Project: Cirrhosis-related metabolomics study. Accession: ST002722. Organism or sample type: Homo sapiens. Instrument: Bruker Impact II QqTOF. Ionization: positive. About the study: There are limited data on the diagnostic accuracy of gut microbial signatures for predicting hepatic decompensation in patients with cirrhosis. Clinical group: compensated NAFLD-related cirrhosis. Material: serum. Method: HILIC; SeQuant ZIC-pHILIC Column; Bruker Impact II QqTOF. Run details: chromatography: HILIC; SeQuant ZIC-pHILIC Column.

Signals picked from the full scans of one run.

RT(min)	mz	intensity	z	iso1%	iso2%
21.58	172.988	4.0e2	-	-	-
21.61	73.065	5.7e2	-	-	-
21.62	246.206	6.4e2	-	-	-
21.62	140.068	6.4e2	-	-	-
21.63	177.006	5.9e2	-	-	-
21.63	125.070	9.2e2	-	-	-
21.63	132.101	6.4e2	-	-	-
21.65	329.211	6.1e2	-	-	-
21.70	311.201	9.6e2	-	-	-
21.70	172.987	5.5e2	-	-	-
21.74	163.017	7.8e2	-	-	-
21.74	158.995	6.0e2	-	-	-
21.76	128.070	6.3e2	-	-	-
21.78	173.984	7.6e2	-	-	-
21.80	329.211	5.3e2	-	-	-
21.80	158.995	6.0e2	-	-	-
21.80	246.206	5.3e2	-	-	-
21.80	172.987	3.8e2	-	-	-
21.81	73.064	7.0e2	-	-	-
21.81	315.234	5.2e2	-	-	-
21.84	125.070	6.6e2	-	-	-
21.85	73.065	5.6e2	-	-	-
21.88	315.232	8.5e2	-	-	-
21.88	116.986	6.5e2	-	-	-
21.89	132.102	4.9e2	-	-	-
21.93	140.068	6.4e2	-	-	-
21.94	305.967	8.3e2	-	-	-
21.97	329.211	5.4e2	-	-	-
21.99	128.069	7.0e2	-	-	-
21.99	158.994	5.6e2	-	-	-
22.01	125.071	6.2e2	-	-	-
22.01	175.027	8.1e2	-	-	-
22.09	329.212	5.8e2	-	-	-
22.10	128.070	6.6e2	-	-	-
22.12	217.038	4.9e2	-	-	-
22.15	173.984	6.7e2	-	-	-
22.16	172.988	5.0e2	-	-	-
22.18	125.070	6.1e2	-	-	-
22.18	329.210	5.2e2	-	-	-
22.21	132.101	6.3e2	-	-	-
22.22	315.230	6.5e2	-	-	-
22.22	175.026	7.1e2	-	-	-
22.22	235.048	6.8e2	-	-	-
22.23	305.963	5.7e2	-	-	-
22.27	73.065	6.0e2	-	-	-
22.29	315.232	9.0e2	-	-	-
22.29	246.205	4.8e2	-	-	-
22.30	173.983	6.9e2	-	-	-
22.30	140.068	5.6e2	-	-	-
22.30	329.211	5.5e2	-	-	-
22.31	132.101	5.7e2	-	-	-
22.33	277.013	4.2e2	-	-	-
22.38	219.052	5.2e2	-	-	-
22.39	158.995	7.3e2	-	-	-
22.39	177.006	6.0e2	-	-	-
22.40	305.967	7.1e2	-	-	-
22.41	163.017	7.4e2	-	-	-
22.41	140.068	6.0e2	-	-	-
22.42	329.211	6.1e2	-	-	-
22.44	128.070	7.8e2	-	-	-
22.45	246.206	4.4e2	-	-	-
22.46	116.985	4.1e2	-	-	-
22.49	173.984	4.8e2	-	-	-
22.50	217.037	8.1e2	-	-	-
22.52	128.069	5.2e2	-	-	-
22.55	140.068	5.0e2	-	-	-
22.57	82.026	1.0e3	-	-	-
22.57	125.070	6.0e2	-	-	-
22.62	73.065	5.3e2	-	-	-
22.63	86.096	5.0e2	-	-	-
22.63	125.070	4.6e2	-	-	-
22.63	132.101	7.3e2	-	-	-
22.65	128.070	6.2e2	-	-	-
22.65	158.995	6.0e2	-	-	-
22.67	173.983	4.3e2	-	-	-
22.72	329.211	5.5e2	-	-	-
22.74	132.101	6.7e2	-	-	-
22.76	130.085	4.8e2	-	-	-
22.78	73.064	5.4e2	-	-	-
22.78	116.985	4.7e2	-	-	-
22.79	217.037	6.6e2	-	-	-
22.81	128.070	6.1e2	-	-	-
22.81	173.984	5.9e2	-	-	-
22.82	125.070	5.7e2	-	-	-
22.90	128.069	7.2e2	-	-	-
22.91	329.211	6.9e2	-	-	-
22.91	158.995	6.1e2	-	-	-
22.91	175.027	7.7e2	-	-	-
22.91	140.068	4.8e2	-	-	-
22.96	177.006	6.0e2	-	-	-
22.99	125.071	5.3e2	-	-	-
22.99	305.968	6.7e2	-	-	-
23.01	128.070	6.0e2	-	-	-
23.02	305.965	6.9e2	-	-	-
23.03	173.983	8.2e2	-	-	-
23.05	217.039	5.7e2	-	-	-
23.05	86.096	4.8e2	-	-	-
23.08	81.031	9.7e2	-	-	-
23.08	305.967	7.7e2	-	-	-
23.10	235.047	4.2e2	-	-	-
23.10	140.068	6.7e2	-	-	-
23.10	158.995	5.4e2	-	-	-
23.12	172.988	4.6e2	-	-	-
23.16	205.065	5.3e2	-	-	-
23.18	128.070	6.3e2	-	-	-
23.18	329.211	6.1e2	-	-	-
23.18	177.007	5.1e2	-	-	-
23.22	125.071	5.4e2	-	-	-
23.27	72.081	4.5e2	-	-	-
23.28	73.065	4.6e2	-	-	-
23.32	177.005	5.7e2	-	-	-
23.34	315.233	9.4e2	-	-	-
23.35	158.995	6.2e2	-	-	-
23.36	217.037	6.6e2	-	-	-
23.39	73.065	6.5e2	-	-	-
23.40	81.031	9.1e2	-	-	-
23.44	140.067	5.4e2	-	-	-
23.45	315.231	9.2e2	-	-	-
23.46	305.967	8.6e2	-	-	-
23.46	175.025	6.6e2	-	-	-
23.49	329.211	6.6e2	-	-	-
23.49	128.070	5.0e2	-	-	-
23.50	217.037	6.0e2	-	-	-
23.50	173.984	5.6e2	-	-	-
23.50	172.988	5.7e2	-	-	-
23.55	132.101	7.2e2	-	-	-
23.55	125.070	7.1e2	-	-	-
23.55	175.028	4.7e2	-	-	-
23.58	140.068	4.3e2	-	-	-
23.59	158.995	7.4e2	-	-	-
23.59	175.026	7.0e2	-	-	-
23.60	128.070	6.3e2	-	-	-
23.60	173.984	4.4e2	-	-	-
23.64	143.053	6.7e2	-	-	-
23.64	329.212	5.5e2	-	-	-
23.64	125.071	5.1e2	-	-	-
23.64	73.065	4.1e2	-	-	-
23.65	163.017	8.1e2	-	-	-
23.67	305.968	6.2e2	-	-	-
23.70	158.996	5.8e2	-	-	-
23.71	82.026	1.0e3	-	-	-
23.72	173.984	5.4e2	-	-	-
23.73	125.071	5.5e2	-	-	-
23.76	312.205	4.3e2	-	-	-
23.80	128.070	9.4e2	-	-	-
23.81	173.985	4.5e2	-	-	-
23.82	311.200	1.4e3	-	-	-
23.83	132.102	5.5e2	-	-	-
23.87	217.037	6.1e2	-	-	-
23.87	86.097	5.7e2	-	-	-
23.89	305.969	6.5e2	-	-	-
23.89	132.101	6.5e2	-	-	-
23.90	177.004	4.2e2	-	-	-
23.93	125.070	8.3e2	-	-	-
23.94	173.984	5.4e2	-	-	-
23.94	143.052	6.3e2	-	-	-
23.94	172.987	5.4e2	-	-	-
23.95	158.995	6.4e2	-	-	-
23.96	329.211	6.6e2	-	-	-
23.98	175.026	9.0e2	-	-	-
23.99	143.053	6.1e2	-	-	-
24.01	158.996	6.3e2	-	-	-
24.01	86.097	4.0e2	-	-	-
24.02	132.101	4.9e2	-	-	-
24.06	173.985	5.3e2	-	-	-
24.07	125.070	4.9e2	-	-	-
24.09	143.054	5.4e2	-	-	-
24.09	132.102	5.9e2	-	-	-
24.09	116.985	4.8e2	-	-	-
24.09	172.989	4.6e2	-	-	-
24.11	217.036	6.4e2	-	-	-
24.12	329.213	7.2e2	-	-	-
24.13	175.026	6.9e2	-	-	-
24.14	158.995	4.7e2	-	-	-
24.16	86.097	7.3e2	-	-	-
24.16	125.071	6.4e2	-	-	-
24.17	173.983	5.6e2	-	-	-
24.20	73.065	6.5e2	-	-	-
24.24	305.967	7.8e2	-	-	-
24.24	140.068	4.3e2	-	-	-
24.25	217.038	5.8e2	-	-	-
24.25	132.102	4.7e2	-	-	-
24.29	175.027	9.6e2	-	-	-
24.29	173.984	6.2e2	-	-	-
24.30	329.212	5.8e2	-	-	-
24.30	219.052	4.4e2	-	-	-
24.33	128.069	7.8e2	-	-	-
24.34	158.995	6.7e2	-	-	-
24.34	217.038	5.6e2	-	-	-
24.34	73.064	4.9e2	-	-	-
24.36	329.214	4.9e2	-	-	-
24.37	132.101	5.8e2	-	-	-
24.39	86.097	6.7e2	-	-	-
24.40	126.055	4.3e2	-	-	-
24.41	172.989	4.4e2	-	-	-
24.46	102.055	5.7e2	-	-	-
24.48	305.967	7.6e2	-	-	-
24.49	315.232	1.2e3	-	-	-
24.49	143.052	5.3e2	-	-	-
24.49	172.987	4.8e2	-	-	-
